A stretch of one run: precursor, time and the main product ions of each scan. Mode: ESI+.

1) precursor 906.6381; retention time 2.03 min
```
78.9785 = 48
100.9701 = 48
184.0850 = 95
204.1162 = 48
273.7744 = 48
290.8736 = 48
355.0641 = 48
429.0980 = 48
482.4723 = 48
483.9397 = 48
552.6327 = 48
607.5709 = 41
612.5033 = 41
612.7468 = 41
613.2861 = 41
663.4639 = 48
714.4231 = 48
723.5500 = 48
728.5069 = 48
732.5675 = 48
780.5015 = 48
782.5798 = 48
808.5868 = 48
821.5261 = 95
830.5779 = 48
842.2958 = 48
844.3691 = 48
845.2269 = 48
847.5574 = 190
862.5611 = 48
864.5558 = 48
880.4590 = 48
880.6091 = 286
880.8302 = 48
888.6095 = 48
906.6262 = 999
```

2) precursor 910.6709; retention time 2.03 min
```
46.9192 = 22
86.0949 = 22
121.9115 = 22
160.9611 = 22
175.9995 = 22
184.0774 = 382
186.0887 = 43
190.1229 = 22
214.0937 = 22
218.1182 = 22
222.2325 = 22
241.0798 = 22
262.0595 = 43
299.9848 = 22
433.9792 = 22
531.8334 = 22
551.4670 = 22
574.3091 = 22
598.4050 = 22
598.5563 = 22
612.8372 = 22
617.0228 = 22
617.7316 = 22
654.9591 = 22
716.0580 = 22
744.1536 = 22
755.2126 = 22
755.5215 = 22
756.3214 = 22
808.6108 = 22
809.6342 = 22
815.5753 = 22
824.4935 = 22
851.5882 = 43
906.6346 = 155
910.6591 = 999
```

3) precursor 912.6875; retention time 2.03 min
```
114.9519 = 27
141.0745 = 27
162.2045 = 27
184.0736 = 173
185.0760 = 27
186.0868 = 27
220.1966 = 27
226.0851 = 27
249.7383 = 27
262.0618 = 27
273.2027 = 27
306.0789 = 27
368.2422 = 27
444.4229 = 27
463.2508 = 27
521.4550 = 27
558.0276 = 54
591.3611 = 27
642.2960 = 23
647.3850 = 23
648.1647 = 23
674.8864 = 27
738.0132 = 27
740.5466 = 27
769.5544 = 27
770.2720 = 27
817.1775 = 27
827.5956 = 54
854.6176 = 27
855.5792 = 27
861.1336 = 27
876.9721 = 27
894.6482 = 27
909.8365 = 27
910.6719 = 330
912.6790 = 999
```

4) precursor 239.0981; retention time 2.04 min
```
67.9478 = 500
89.0328 = 500
92.9538 = 500
93.9047 = 500
98.9790 = 999
103.9489 = 500
107.0567 = 500
112.0548 = 500
123.0579 = 500
127.1035 = 500
136.0802 = 500
137.1068 = 500
146.0690 = 428
146.9468 = 428
148.9296 = 428
150.0276 = 428
150.9223 = 428
151.0587 = 500
152.0795 = 428
152.9004 = 428
158.8872 = 428
159.8222 = 428
162.8819 = 428
164.0804 = 428
165.0323 = 428
165.1732 = 428
166.0540 = 500
171.1193 = 428
171.8278 = 428
172.8259 = 428
178.0696 = 428
179.0480 = 428
180.1461 = 500
185.8359 = 500
193.1991 = 500
203.7731 = 500
```

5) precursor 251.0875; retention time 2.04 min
```
41.0397 = 16
43.0664 = 16
44.0542 = 14
44.9420 = 14
48.0601 = 14
57.0341 = 32
59.0523 = 49
62.9507 = 16
67.0219 = 49
80.9453 = 16
85.0096 = 16
87.0863 = 16
94.0436 = 16
97.0340 = 16
105.0047 = 16
110.0392 = 16
119.0409 = 49
120.0520 = 16
136.0655 = 16
137.0492 = 999
146.0571 = 32
146.1727 = 16
149.0291 = 32
163.0613 = 32
164.0372 = 16
172.9294 = 14
174.0567 = 14
177.1425 = 14
178.0678 = 16
180.9675 = 14
186.0295 = 14
190.0301 = 14
196.9738 = 106
204.0340 = 16
222.1091 = 16
223.9813 = 155
```

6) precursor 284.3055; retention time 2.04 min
```
81.0693 = 103
95.0864 = 205
97.0603 = 103
109.0376 = 103
113.0403 = 103
123.0922 = 103
133.9622 = 103
136.0671 = 999
137.0476 = 103
145.0855 = 103
147.0695 = 103
150.8256 = 205
152.0570 = 103
161.0611 = 103
171.8886 = 88
173.0347 = 88
175.1338 = 88
181.0734 = 103
182.0581 = 88
183.0912 = 103
183.9212 = 88
184.8907 = 88
185.1564 = 88
186.1464 = 88
187.0141 = 88
190.0766 = 88
208.0849 = 103
209.0713 = 103
211.0818 = 205
221.0756 = 103
223.9729 = 103
238.0976 = 205
239.0744 = 103
242.1001 = 103
266.2946 = 513
284.3079 = 103
```

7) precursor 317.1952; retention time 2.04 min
```
44.0505 = 250
61.0331 = 54
72.0820 = 125
74.0593 = 63
81.0237 = 63
86.0989 = 250
95.0809 = 63
96.0811 = 63
104.0765 = 250
115.0876 = 188
119.0869 = 63
133.0707 = 63
135.0853 = 63
136.0639 = 63
143.0848 = 188
145.9179 = 63
147.0831 = 999
163.1475 = 63
164.8987 = 63
175.1133 = 63
180.1876 = 125
193.0663 = 63
200.0528 = 125
203.1457 = 125
208.1903 = 125
226.1931 = 125
256.1082 = 63
256.2724 = 63
257.1146 = 125
266.2946 = 63
271.2112 = 63
288.8376 = 63
299.1094 = 63
300.1263 = 63
302.6955 = 63
311.7255 = 63
```

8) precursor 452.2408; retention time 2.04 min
```
45.0335 = 40
46.0053 = 40
48.0747 = 40
61.0101 = 40
64.9466 = 40
85.1016 = 40
86.1028 = 80
103.0810 = 80
104.0507 = 40
111.9106 = 40
113.0418 = 40
120.0843 = 999
132.1062 = 40
136.0737 = 80
146.0690 = 120
147.0814 = 40
174.0623 = 40
184.0775 = 40
225.8888 = 40
233.1768 = 80
238.0824 = 40
265.3003 = 40
279.1890 = 200
281.2993 = 40
284.8556 = 40
318.9101 = 34
319.8494 = 34
321.1552 = 34
322.6782 = 34
324.1643 = 34
324.3946 = 34
329.3824 = 34
329.6707 = 34
329.8749 = 34
411.0222 = 40
434.1963 = 40
```

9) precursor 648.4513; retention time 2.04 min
```
84.8826 = 37
120.0782 = 74
168.0320 = 37
184.0794 = 999
184.2206 = 37
198.0324 = 37
213.1183 = 37
279.1820 = 37
351.2928 = 37
366.7769 = 37
383.2741 = 37
438.2498 = 32
439.2448 = 32
445.6952 = 32
448.7654 = 32
449.7185 = 32
450.2224 = 32
452.0910 = 32
452.3600 = 32
458.4541 = 32
462.0752 = 32
469.1044 = 32
471.0118 = 32
472.3945 = 74
473.5039 = 32
477.0303 = 32
481.4236 = 32
481.5377 = 32
481.6858 = 32
482.4325 = 32
482.6949 = 32
483.2292 = 32
489.3686 = 37
507.3734 = 37
631.3555 = 37
648.4479 = 344
```

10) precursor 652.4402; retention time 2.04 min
```
54.9947 = 97
60.0664 = 97
80.9630 = 97
89.0673 = 194
91.0531 = 97
133.0885 = 580
177.1164 = 291
184.0775 = 999
185.0780 = 291
186.0908 = 97
221.1425 = 194
265.1675 = 97
367.2238 = 97
397.2552 = 97
415.2240 = 97
471.1003 = 83
471.2589 = 83
472.0860 = 83
476.0823 = 83
477.5247 = 83
478.0868 = 83
479.0983 = 83
482.3337 = 83
482.9976 = 83
483.3806 = 83
485.9114 = 83
487.5237 = 83
499.5719 = 97
515.3438 = 97
547.3301 = 97
553.9951 = 97
591.3854 = 97
595.6309 = 97
634.3925 = 97
635.4336 = 194
648.4766 = 389
```

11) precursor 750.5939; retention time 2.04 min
```
65.9003 = 19
86.0989 = 19
104.1080 = 38
125.0018 = 19
167.9482 = 19
184.0756 = 640
185.0780 = 76
186.0851 = 38
197.0763 = 19
287.8687 = 19
309.1528 = 19
340.2572 = 19
347.4183 = 19
361.2907 = 57
365.2792 = 19
381.6581 = 19
390.2917 = 57
419.7783 = 19
433.6810 = 19
446.8234 = 19
463.4901 = 19
478.3634 = 19
496.3542 = 38
508.2886 = 19
515.2736 = 19
533.8353 = 19
567.4427 = 19
587.6150 = 19
591.4811 = 19
609.3671 = 38
609.5128 = 57
652.4946 = 38
716.5551 = 38
732.5833 = 57
748.2734 = 38
750.5857 = 999
```

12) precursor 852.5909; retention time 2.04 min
```
155.0768 = 38
184.0756 = 333
185.0799 = 76
211.0450 = 76
375.3149 = 38
411.7119 = 38
484.0699 = 38
497.8175 = 33
499.9049 = 33
501.7511 = 33
505.3494 = 38
515.9469 = 38
517.1671 = 38
579.3116 = 38
591.2590 = 33
593.5714 = 33
609.5509 = 38
669.5343 = 38
693.5316 = 38
695.4205 = 38
725.2565 = 38
732.5756 = 114
743.1348 = 38
750.6049 = 354
751.0324 = 38
752.5429 = 38
754.5837 = 114
766.7972 = 38
767.5836 = 76
793.5204 = 152
794.5975 = 38
803.5599 = 38
834.6297 = 76
835.4257 = 38
849.9697 = 38
852.5898 = 999
```

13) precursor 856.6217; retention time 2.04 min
```
86.1015 = 9
111.0603 = 9
184.0813 = 302
250.2518 = 9
258.0958 = 9
302.7762 = 9
330.1659 = 9
342.1237 = 9
346.2589 = 18
367.3261 = 9
397.1348 = 9
427.2226 = 9
441.3533 = 9
459.4868 = 9
487.2134 = 9
494.3743 = 9
509.0620 = 9
620.3721 = 9
637.6355 = 9
673.5295 = 18
733.4203 = 9
742.8398 = 9
754.6069 = 9
755.5724 = 9
756.6351 = 9
758.2054 = 9
758.5537 = 9
771.5641 = 18
780.5806 = 9
793.4927 = 9
796.5042 = 9
797.5477 = 37
838.5849 = 18
852.5898 = 54
853.9610 = 18
856.6161 = 999
```

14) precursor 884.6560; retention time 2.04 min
```
86.0976 = 6
119.0900 = 6
156.0830 = 6
176.0407 = 6
184.0813 = 294
185.0818 = 17
190.2258 = 6
262.0757 = 12
272.1099 = 6
303.1700 = 6
375.2224 = 6
408.7061 = 6
434.2988 = 6
436.6802 = 6
447.4623 = 6
468.0305 = 6
482.1856 = 6
526.3512 = 6
534.7124 = 6
566.2147 = 6
579.1899 = 6
645.4774 = 6
648.3871 = 6
701.5862 = 6
718.4335 = 6
757.2885 = 6
771.8882 = 6
783.6226 = 6
798.5363 = 6
799.5095 = 6
825.6083 = 12
826.4686 = 6
833.3796 = 6
858.6368 = 87
866.5949 = 12
884.6598 = 999
```

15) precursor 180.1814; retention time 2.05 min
```
45.0363 = 599
53.0385 = 200
57.0681 = 200
61.0123 = 200
62.9306 = 200
69.0119 = 200
70.9020 = 200
75.0398 = 200
77.0410 = 200
79.0585 = 200
79.9570 = 200
82.0312 = 200
89.0646 = 400
95.0357 = 200
96.0894 = 200
97.9930 = 999
107.0567 = 599
109.0332 = 200
109.9655 = 200
112.0637 = 200
116.0560 = 200
118.1548 = 171
119.0455 = 171
120.0412 = 200
120.9545 = 400
121.1076 = 171
123.0361 = 171
124.0874 = 171
124.8887 = 171
125.8328 = 171
132.0836 = 171
134.1038 = 400
135.1082 = 400
137.0591 = 200
138.0480 = 200
152.0709 = 200
```

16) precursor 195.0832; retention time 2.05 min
```
45.0344 = 666
57.0692 = 666
69.0026 = 333
70.0667 = 333
72.0904 = 333
81.0452 = 999
84.0779 = 333
92.0495 = 333
93.0690 = 333
97.0617 = 333
107.0538 = 333
121.0117 = 333
122.0451 = 333
123.0329 = 333
125.0819 = 999
125.8485 = 285
126.0536 = 285
128.0893 = 285
128.9640 = 285
134.0566 = 285
135.0428 = 285
136.0491 = 285
137.0624 = 285
139.1234 = 333
141.1832 = 285
141.8854 = 285
144.0447 = 285
145.1177 = 285
146.0690 = 285
147.0235 = 285
150.0568 = 285
151.1261 = 285
152.0639 = 333
163.0344 = 333
178.1653 = 333
195.0868 = 333
```

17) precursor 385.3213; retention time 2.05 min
```
67.0553 = 999
79.0560 = 500
81.0731 = 500
84.0482 = 500
86.1002 = 500
86.8792 = 500
91.0571 = 999
93.0676 = 500
105.0767 = 500
107.0858 = 500
109.1066 = 500
114.9610 = 500
129.0646 = 500
130.0580 = 999
131.0809 = 500
133.1015 = 500
135.0494 = 500
141.8720 = 500
142.1165 = 500
143.0983 = 500
145.1092 = 999
163.0200 = 500
187.1467 = 500
213.1470 = 500
265.1652 = 500
265.3254 = 428
266.8385 = 428
267.9760 = 428
269.1829 = 428
293.1986 = 999
295.2114 = 999
305.0203 = 500
339.3583 = 500
351.1559 = 500
359.1196 = 500
375.7180 = 500
```

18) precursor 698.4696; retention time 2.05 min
```
42.9171 = 333
59.0491 = 285
86.0950 = 333
86.9158 = 333
93.0744 = 333
184.0737 = 999
185.0838 = 333
221.0924 = 333
224.0087 = 333
258.2787 = 333
269.1506 = 333
295.1221 = 333
311.1823 = 333
358.6723 = 666
369.1546 = 333
371.9329 = 333
381.8585 = 333
414.2023 = 333
430.0508 = 333
438.2616 = 333
438.5353 = 333
454.9942 = 333
482.8524 = 333
499.9709 = 285
500.7914 = 285
501.3388 = 285
501.9935 = 285
503.4052 = 285
506.3261 = 285
506.4842 = 285
515.3661 = 333
557.4804 = 666
584.0468 = 666
639.4396 = 666
680.6898 = 333
694.8165 = 333
```

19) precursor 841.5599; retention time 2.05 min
```
62.0253 = 250
81.0237 = 250
184.0794 = 999
185.0780 = 250
259.2598 = 250
314.7301 = 250
627.9666 = 214
628.7521 = 214
630.0567 = 214
630.5577 = 214
631.8853 = 214
632.1821 = 214
632.7370 = 214
634.7819 = 214
636.4827 = 214
638.8640 = 214
639.3934 = 250
639.7523 = 214
641.0504 = 214
661.9918 = 250
698.4776 = 999
699.4362 = 250
699.5589 = 250
700.5629 = 500
701.8170 = 500
702.8710 = 250
713.5486 = 250
717.6314 = 250
756.5539 = 500
782.5018 = 250
805.5770 = 500
806.4868 = 250
809.4988 = 500
823.5864 = 250
838.9634 = 250
839.4601 = 250
```

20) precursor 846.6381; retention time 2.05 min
```
86.1002 = 108
184.0794 = 999
204.7835 = 108
262.0688 = 108
314.2840 = 108
359.8124 = 108
452.3809 = 108
530.7194 = 108
557.4837 = 108
575.5159 = 216
611.2697 = 216
612.0621 = 93
613.1857 = 93
613.9167 = 93
615.6172 = 93
619.6512 = 93
621.5208 = 93
641.1608 = 108
660.4668 = 108
663.4608 = 216
700.5666 = 216
700.8232 = 108
705.6085 = 216
719.4095 = 108
756.2756 = 108
775.4611 = 108
787.4985 = 541
791.5936 = 108
801.3505 = 108
808.6234 = 108
819.4898 = 108
828.4859 = 108
829.6230 = 108
841.5910 = 324
841.7133 = 216
843.9573 = 216
```

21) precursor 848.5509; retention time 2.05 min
```
86.0024 = 75
167.1659 = 75
184.0813 = 999
185.0417 = 75
214.8904 = 75
368.2101 = 75
392.6886 = 75
402.2821 = 75
459.9509 = 75
474.5718 = 75
512.8615 = 64
526.3383 = 75
549.5023 = 75
558.3369 = 75
577.5405 = 75
580.0459 = 75
613.3075 = 75
705.6346 = 150
707.2109 = 75
707.5323 = 75
707.6445 = 150
727.5405 = 75
728.5340 = 75
752.5429 = 150
767.1904 = 75
770.7446 = 75
783.8626 = 75
787.4827 = 150
789.5190 = 150
800.5908 = 75
813.5504 = 75
819.5220 = 75
821.5066 = 75
830.5867 = 225
845.9959 = 150
846.5887 = 706
```

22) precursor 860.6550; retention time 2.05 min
```
49.8972 = 6
86.0963 = 12
104.1123 = 12
164.0012 = 6
184.0794 = 321
185.0914 = 6
186.0831 = 6
249.1880 = 6
262.0620 = 12
279.0646 = 6
418.0754 = 6
438.2528 = 6
470.0241 = 6
481.1646 = 6
503.7615 = 6
518.8975 = 6
677.5804 = 6
697.0224 = 6
726.8318 = 6
728.5453 = 6
762.5651 = 6
778.5362 = 6
780.5688 = 6
789.5072 = 12
801.5613 = 6
802.5603 = 12
807.4728 = 6
819.9565 = 6
830.5745 = 6
831.6036 = 6
832.5847 = 6
841.5258 = 6
842.5739 = 6
848.6550 = 80
858.0275 = 12
860.6600 = 999
```

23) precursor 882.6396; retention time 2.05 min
```
76.0855 = 20
82.0440 = 20
83.9220 = 41
117.0970 = 20
136.0491 = 20
184.0813 = 308
214.1206 = 20
262.0575 = 20
272.0311 = 20
301.1814 = 20
334.8068 = 20
453.4936 = 20
467.0642 = 20
486.9436 = 20
499.8546 = 20
506.0479 = 20
512.3524 = 20
528.0356 = 20
566.1813 = 41
571.3327 = 20
595.2159 = 20
653.2128 = 20
699.6221 = 20
780.5884 = 20
781.6214 = 20
797.6033 = 41
810.8829 = 20
823.5380 = 41
824.5264 = 20
828.5102 = 20
836.5065 = 20
842.6147 = 20
854.5689 = 41
860.6559 = 674
864.6144 = 20
882.6462 = 999
```

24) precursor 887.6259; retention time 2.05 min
```
107.9704 = 78
120.9901 = 78
138.9163 = 78
154.0966 = 78
180.8654 = 78
184.0756 = 999
262.0666 = 78
263.0503 = 78
412.0799 = 78
434.0352 = 78
520.3263 = 78
537.7814 = 67
581.1295 = 78
581.2379 = 78
651.6405 = 67
652.5305 = 67
653.1984 = 67
705.4927 = 78
726.5249 = 78
742.4951 = 78
752.4851 = 78
779.9407 = 78
800.6624 = 78
802.5524 = 157
810.4747 = 78
823.5541 = 78
827.4749 = 78
828.5992 = 78
829.5865 = 78
830.6191 = 157
843.6022 = 78
858.0769 = 78
871.4795 = 78
882.6253 = 949
884.4048 = 78
884.9692 = 78
```

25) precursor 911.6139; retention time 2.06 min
```
47.0300 = 193
56.0671 = 193
77.9255 = 193
98.9147 = 193
144.9231 = 193
184.0794 = 580
199.9494 = 193
217.8175 = 193
262.0688 = 193
279.0880 = 193
488.9024 = 387
515.8128 = 193
553.6974 = 193
589.7051 = 193
606.2141 = 193
637.4616 = 193
644.6993 = 166
645.1061 = 166
681.3976 = 387
688.5073 = 193
745.4467 = 193
768.4833 = 193
802.5723 = 387
826.5939 = 193
829.1373 = 193
841.8030 = 193
849.7361 = 193
852.6268 = 193
853.5585 = 193
856.5832 = 193
858.1387 = 193
877.5306 = 193
887.6804 = 999
888.5264 = 193
893.5689 = 193
895.2333 = 193
```

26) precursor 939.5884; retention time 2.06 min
```
109.1051 = 137
184.0794 = 137
206.2159 = 137
220.2573 = 137
252.9446 = 137
293.8270 = 137
319.9575 = 137
424.1114 = 137
434.4159 = 137
503.6700 = 137
504.8156 = 137
545.1426 = 137
618.3330 = 137
648.7343 = 118
650.6328 = 118
652.5807 = 118
654.1218 = 118
657.0905 = 118
661.0701 = 118
661.3592 = 118
663.5005 = 118
663.6091 = 118
667.1219 = 118
716.5475 = 137
728.5037 = 137
826.5292 = 137
854.6306 = 548
875.5583 = 137
882.2913 = 137
884.6055 = 137
894.6152 = 137
896.0240 = 137
911.6907 = 411
922.1338 = 137
922.2575 = 137
939.5892 = 999
```

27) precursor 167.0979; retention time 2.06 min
```
42.0360 = 17
54.0360 = 28
67.0587 = 42
77.0398 = 17
80.0538 = 35
81.0477 = 999
93.0595 = 17
94.0668 = 78
95.0535 = 22
107.0611 = 11
108.0463 = 11
111.0588 = 11
121.0782 = 22
122.0746 = 162
134.0517 = 11
139.1019 = 82
149.0789 = 38
150.0585 = 45
```

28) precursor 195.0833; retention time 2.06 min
```
45.0335 = 134
70.0679 = 67
79.0560 = 67
81.0477 = 999
86.9748 = 67
89.0646 = 67
92.0374 = 67
94.0695 = 67
105.0407 = 67
111.1462 = 67
122.0730 = 268
125.0756 = 134
125.9700 = 57
127.9494 = 57
129.8449 = 57
130.9538 = 57
133.0269 = 67
135.0445 = 67
136.0409 = 57
138.1372 = 57
138.8368 = 57
139.0952 = 67
141.0563 = 57
141.9607 = 67
145.9383 = 57
149.1921 = 67
150.0620 = 67
150.8463 = 57
150.9706 = 57
151.1330 = 57
158.1670 = 57
159.9892 = 57
162.1044 = 57
163.8951 = 57
167.1005 = 67
183.9460 = 67
```

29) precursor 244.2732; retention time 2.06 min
```
41.0397 = 94
43.0554 = 396
44.0496 = 172
55.0542 = 556
57.0713 = 750
62.0651 = 134
67.0576 = 283
69.0715 = 804
70.0655 = 94
71.0868 = 356
72.0820 = 94
79.0573 = 269
81.0718 = 799
83.0886 = 999
85.1055 = 94
86.0637 = 182
93.0730 = 355
95.0864 = 711
97.1032 = 589
100.0754 = 180
107.0873 = 399
109.1051 = 94
110.1012 = 144
111.0810 = 114
114.0962 = 94
121.1029 = 360
124.1140 = 106
125.1055 = 94
130.0692 = 134
131.0889 = 178
135.1229 = 99
138.1290 = 122
147.1206 = 94
163.1492 = 408
173.1364 = 118
180.1762 = 469
```

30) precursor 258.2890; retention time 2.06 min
```
43.0544 = 250
44.0542 = 250
55.0552 = 250
57.0702 = 999
58.0662 = 500
62.0640 = 250
67.0530 = 500
69.0727 = 749
71.0868 = 500
81.0743 = 749
83.0911 = 749
85.0808 = 250
86.0976 = 250
89.0752 = 250
93.0703 = 749
95.0864 = 500
96.0357 = 250
97.1115 = 250
104.1109 = 250
107.0858 = 500
109.1110 = 250
111.0144 = 250
114.0932 = 500
119.0762 = 250
121.1045 = 500
124.1109 = 250
125.0646 = 250
128.0941 = 250
130.0708 = 250
131.0873 = 250
139.0687 = 250
156.1796 = 500
160.0959 = 500
163.1510 = 749
180.1781 = 500
258.2899 = 500
```

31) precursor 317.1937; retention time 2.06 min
```
44.0505 = 440
55.9945 = 94
56.9323 = 94
60.0501 = 110
71.0725 = 110
72.0844 = 220
74.0618 = 220
86.1002 = 787
87.0587 = 110
104.0693 = 220
111.0825 = 110
114.0752 = 110
115.0906 = 220
119.0946 = 220
136.9160 = 110
143.0916 = 220
147.0848 = 999
158.0857 = 110
160.1457 = 110
163.1528 = 110
169.0939 = 110
175.1152 = 220
180.1781 = 220
189.0491 = 110
209.0631 = 94
210.0702 = 110
215.8391 = 110
238.1192 = 94
240.1208 = 94
243.0960 = 110
257.1010 = 220
265.0874 = 110
266.1089 = 110
276.2824 = 110
281.2805 = 110
299.2090 = 110
```

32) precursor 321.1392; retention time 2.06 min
```
120.0843 = 999
147.0848 = 500
149.0188 = 500
166.0938 = 500
205.0510 = 428
205.7903 = 428
207.1089 = 428
209.9643 = 428
211.0164 = 428
214.7998 = 428
215.0347 = 428
215.1789 = 428
219.1470 = 428
219.8403 = 428
220.8625 = 428
222.2432 = 428
224.9583 = 428
227.2088 = 428
228.9470 = 428
229.1448 = 428
231.0143 = 428
235.8908 = 428
238.0347 = 428
239.1548 = 428
239.8747 = 428
243.1398 = 500
245.2239 = 428
245.8493 = 428
247.1180 = 428
248.0600 = 428
250.1428 = 428
251.1218 = 428
251.9175 = 428
253.2196 = 428
253.8081 = 428
254.1799 = 428
```

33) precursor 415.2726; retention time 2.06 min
```
70.0690 = 196
74.0654 = 11
86.0976 = 186
116.0727 = 21
134.0826 = 213
141.1080 = 310
144.0699 = 33
157.1383 = 50
169.1030 = 999
185.1373 = 21
229.1640 = 73
237.1660 = 11
247.1732 = 130
254.1956 = 16
282.1910 = 105
300.2115 = 53
310.1766 = 11
321.2182 = 11
328.2025 = 11
397.2608 = 29
415.2755 = 16
```

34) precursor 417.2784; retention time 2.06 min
```
70.0690 = 454
71.0643 = 91
86.0989 = 182
101.0507 = 91
129.0566 = 91
134.0875 = 182
139.0290 = 91
141.1080 = 454
142.1115 = 91
143.1067 = 91
152.9786 = 91
157.1348 = 182
167.0878 = 91
169.1030 = 999
170.1078 = 91
171.1046 = 182
187.1294 = 91
210.0906 = 91
224.9899 = 91
228.2288 = 91
229.1767 = 182
230.1628 = 91
244.2917 = 91
247.1732 = 182
256.2072 = 91
282.1887 = 272
283.1905 = 91
286.1355 = 91
300.1968 = 91
301.2058 = 91
330.2093 = 91
344.1725 = 91
348.2728 = 91
382.3777 = 91
397.2468 = 182
399.2661 = 182
```

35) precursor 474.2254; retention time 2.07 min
```
40.0473 = 200
42.0706 = 200
47.9705 = 171
52.9618 = 171
56.9747 = 171
59.0502 = 400
87.0430 = 200
89.0593 = 200
126.0646 = 200
144.0733 = 200
147.0848 = 200
153.1194 = 200
155.0278 = 200
169.1030 = 200
171.0899 = 200
188.1150 = 200
223.0694 = 200
245.9441 = 200
285.2495 = 599
319.7036 = 200
338.1038 = 200
339.0813 = 171
342.3316 = 171
343.1252 = 171
343.3361 = 171
346.9443 = 171
350.2952 = 171
350.7214 = 171
355.3239 = 171
355.9547 = 171
361.1385 = 999
369.2680 = 200
372.2175 = 200
406.7509 = 200
457.2603 = 200
474.2198 = 799
```

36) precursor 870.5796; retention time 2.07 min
```
44.0123 = 250
61.0024 = 250
69.8821 = 250
77.9292 = 214
150.0999 = 250
184.0813 = 500
295.0762 = 250
361.1411 = 500
408.3624 = 250
456.3051 = 250
474.2748 = 250
520.7206 = 250
571.4603 = 250
590.7328 = 214
592.2914 = 214
594.3967 = 214
597.6528 = 214
599.1173 = 214
601.2726 = 214
601.4484 = 214
602.4414 = 214
607.1453 = 214
609.5162 = 214
610.7520 = 214
612.2846 = 214
687.4567 = 250
727.5366 = 250
728.5908 = 250
729.6192 = 999
756.7433 = 250
782.5922 = 250
785.4648 = 250
811.5033 = 749
835.4866 = 250
852.4913 = 250
858.6286 = 250
```

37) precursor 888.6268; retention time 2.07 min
```
60.0327 = 98
184.0775 = 999
185.0818 = 49
262.0574 = 98
290.7635 = 49
329.2472 = 49
335.7125 = 49
355.8433 = 49
483.4825 = 49
486.1004 = 49
535.6162 = 49
565.1217 = 49
588.5999 = 49
609.2421 = 49
628.6147 = 42
631.1118 = 42
633.2885 = 42
634.4491 = 42
653.5396 = 49
687.4788 = 98
708.8412 = 49
726.5287 = 147
729.6116 = 98
772.3138 = 49
801.4459 = 49
803.5878 = 196
811.4993 = 98
812.5525 = 49
828.5911 = 49
829.5541 = 49
830.6230 = 98
845.5135 = 49
852.4749 = 49
870.5918 = 376
870.7120 = 98
872.5211 = 98
```

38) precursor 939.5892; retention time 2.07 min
```
184.0832 = 324
185.0742 = 108
262.0665 = 108
326.7224 = 108
337.0090 = 108
400.9274 = 108
405.9435 = 108
410.9851 = 108
429.7652 = 108
549.6801 = 93
550.2075 = 93
556.7903 = 93
559.8255 = 108
568.8563 = 93
584.9641 = 108
649.5363 = 108
726.4340 = 108
771.5211 = 108
796.5954 = 108
801.9473 = 108
803.5718 = 108
827.6689 = 108
830.5988 = 108
845.6770 = 108
854.5976 = 433
880.5013 = 108
884.5469 = 108
885.9644 = 108
888.5472 = 108
888.6897 = 999
903.0842 = 108
909.5616 = 108
912.5522 = 108
921.5235 = 108
921.6515 = 108
930.8088 = 108
```

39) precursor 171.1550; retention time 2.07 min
```
41.0442 = 45
42.0342 = 135
46.0673 = 45
53.0416 = 45
55.0583 = 181
57.0469 = 45
58.0651 = 999
59.0502 = 181
67.0599 = 90
68.0556 = 45
69.0738 = 45
70.0667 = 45
72.0486 = 135
73.0793 = 90
77.0459 = 45
78.0310 = 45
79.0560 = 135
80.0576 = 45
81.0730 = 90
82.0682 = 135
83.0809 = 45
93.0622 = 45
94.0695 = 90
96.0866 = 90
97.0908 = 45
107.0596 = 45
112.0786 = 45
115.0605 = 45
116.0530 = 45
117.0590 = 45
119.0210 = 45
121.0936 = 45
122.0994 = 226
122.8818 = 45
131.9690 = 45
135.0706 = 45
```

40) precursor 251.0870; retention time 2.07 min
```
59.0491 = 85
67.0208 = 43
81.0477 = 21
93.0500 = 21
94.0436 = 21
97.0354 = 21
108.9393 = 21
110.0363 = 21
113.1031 = 21
119.0378 = 64
135.0592 = 21
136.0638 = 43
137.0492 = 999
150.0551 = 43
159.0821 = 18
161.1164 = 18
161.8272 = 18
162.0632 = 21
163.1367 = 18
164.0840 = 18
164.2083 = 18
167.9281 = 18
169.0811 = 18
171.0770 = 21
171.9660 = 18
172.1282 = 18
173.8658 = 18
175.0166 = 21
177.0789 = 18
179.1402 = 18
180.8371 = 18
181.1699 = 18
181.9292 = 18
196.9698 = 43
211.1838 = 21
223.9855 = 106
```

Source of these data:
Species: Homo sapiens
Instrument: ABI Sciex 6600 TripleTOF
Sample: genotype: YEATS5 knockdown; strain: MCF-7; material: breast cancer cells; sample source: MCF-7 cell; chromatography: Reversed phase; ACQUITY UPLC BEH Amide (100 x 2.1mm,1.7um)
Dataset: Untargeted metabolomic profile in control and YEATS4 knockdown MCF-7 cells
